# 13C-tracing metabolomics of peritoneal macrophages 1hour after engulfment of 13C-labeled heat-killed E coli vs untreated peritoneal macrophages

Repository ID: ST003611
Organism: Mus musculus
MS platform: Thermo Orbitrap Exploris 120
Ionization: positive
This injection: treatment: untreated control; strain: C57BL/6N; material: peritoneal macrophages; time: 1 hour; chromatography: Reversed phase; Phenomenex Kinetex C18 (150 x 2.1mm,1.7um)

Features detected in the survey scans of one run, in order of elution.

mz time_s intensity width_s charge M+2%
426.821 225 3.5e5 2 - -
249.957 225 3.0e5 2 - -
261.465 225 2.9e5 5 - -
407.274 225 2.8e5 2 - -
414.756 225 2.8e5 3 - -
701.560 225 2.2e5 3 - -
736.577 225 2.0e5 3 - -
108.518 225 1.1e6 3 - -
415.763 225 9.1e5 2 - -
184.485 225 7.8e5 2 - -
421.265 225 7.5e5 3 - -
131.023 225 5.8e5 4 - -
814.688 225 5.5e5 5 - -
746.607 225 5.5e5 6 - -
131.022 225 5.3e5 2 - -
119.514 225 4.8e5 7 - -
92.522 225 4.0e5 3 - -
730.539 225 3.9e5 4 - -
430.748 225 2.8e5 5 - -
398.788 225 2.7e5 3 - -
431.756 225 1.1e6 5 - -
402.735 225 1.1e6 5 - -
419.756 225 9.4e5 2 - -
401.245 225 8.9e5 5 2 -
163.491 225 7.1e5 2 - -
471.246 225 6.5e5 6 - -
428.269 225 6.1e5 5 - -
389.727 225 5.3e5 5 - -
410.762 225 4.8e5 2 - -
470.238 225 4.6e5 5 2 -
392.732 225 4.1e5 6 - -
160.971 225 3.7e5 8 - -
281.651 225 3.5e5 3 - -
118.017 225 3.4e5 1 - -
429.240 225 3.3e5 2 - -
759.930 225 3.2e5 2 - -
414.764 225 2.7e5 4 - -
434.807 226 1.2e6 5 1 -
131.035 226 8.4e5 1 - -
352.291 226 8.0e5 6 2 -
